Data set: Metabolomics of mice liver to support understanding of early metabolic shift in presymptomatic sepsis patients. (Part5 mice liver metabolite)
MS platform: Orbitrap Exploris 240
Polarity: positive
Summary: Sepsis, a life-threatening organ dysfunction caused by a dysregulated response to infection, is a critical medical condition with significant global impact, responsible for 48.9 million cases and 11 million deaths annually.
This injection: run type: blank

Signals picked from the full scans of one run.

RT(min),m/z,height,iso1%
7.86,153.127,1.5e5,-
7.86,102.128,1.3e5,-
7.87,151.112,1.7e5,-
7.89,244.206,4.2e5,-
7.89,450.825,1.7e5,-
7.89,215.093,1.1e5,-
7.91,130.086,1.3e5,-
7.91,90.091,1.2e5,-
7.92,308.186,3.3e5,-
7.92,253.143,1.7e5,-
7.93,197.154,3.2e5,-
7.93,179.143,1.6e5,-
7.94,210.185,2.4e5,-
7.94,181.159,1.5e5,-
7.94,186.149,1.5e5,-
7.94,115.075,1.0e5,-
7.95,211.133,1.2e5,-
7.96,283.190,1.7e5,-
7.97,238.144,3.7e5,-
7.97,294.206,3.6e5,-
7.97,396.274,3.4e5,-
7.97,299.162,2.8e5,-
7.97,163.075,2.0e5,-
7.97,183.174,1.7e5,-
7.97,153.091,1.5e5,-
7.97,281.247,1.4e5,-
7.98,309.204,4.2e5,-
7.98,187.148,3.3e5,-
7.98,205.159,3.0e5,-
7.99,427.317,2.9e5,-
7.99,203.175,2.2e5,-
7.99,382.295,1.9e5,-
7.99,782.569,1.9e5,-
7.99,207.174,1.6e5,-
7.99,136.022,1.5e5,-
7.99,116.071,1.2e5,-
8.00,213.148,2.9e5,-
8.00,87.084,2.1e5,-
8.00,173.117,1.1e5,-
8.02,285.206,2.9e5,-
8.02,307.188,2.6e5,-
8.02,213.185,2.2e5,-
8.02,153.127,1.4e5,-
8.03,446.238,4.0e5,-
8.03,355.246,3.6e5,-
8.03,369.384,3.4e5,-
8.03,339.214,2.7e5,-
8.03,297.242,2.6e5,-
8.03,241.143,2.1e5,-
8.03,216.196,2.0e5,-
8.03,99.080,1.3e5,-
8.03,302.232,1.3e5,-
8.03,203.081,1.2e5,-
8.04,340.348,3.1e5,-
8.04,287.233,1.9e5,-
8.04,175.090,9.3e4,-
8.05,198.185,2.6e5,-
8.05,90.091,1.2e5,-
8.05,281.174,1.2e5,-
8.06,282.204,1.1e5,-
8.06,362.330,1.1e5,-
8.06,137.132,1.0e5,-
8.07,319.175,4.1e5,-
8.07,384.274,3.7e5,-
8.07,210.185,2.5e5,-
8.07,244.263,2.1e5,-
8.07,217.106,1.8e5,-
8.07,117.091,1.4e5,-
8.07,325.200,1.3e5,-
8.07,113.096,1.0e5,-
8.07,299.258,8.7e4,-
8.08,173.154,3.5e5,-
8.08,184.170,3.3e5,-
8.08,271.188,3.2e5,-
8.08,223.169,3.0e5,-
8.08,251.173,2.4e5,-
8.08,115.112,1.8e5,-
8.08,127.112,9.2e4,-
8.09,254.211,4.1e5,-
8.09,620.363,3.9e5,-
8.09,272.222,3.2e5,-
8.09,215.164,1.5e5,-
8.10,225.185,1.5e5,-
8.10,654.259,1.0e5,-
8.11,283.188,3.3e5,-
8.11,267.157,1.3e5,-
8.11,251.163,1.2e5,-
8.11,229.199,1.2e5,-
8.11,322.952,1.1e5,-
8.12,175.148,1.5e5,-
8.12,263.889,9.8e4,-
8.12,70.065,7.9e4,-
8.13,143.070,4.2e5,-
8.13,331.217,3.2e5,-
8.13,111.044,2.6e5,-
8.13,430.347,2.3e5,-
8.13,194.116,2.0e5,-
8.13,226.217,1.7e5,-
8.13,377.301,1.7e5,-
8.13,85.065,1.5e5,-
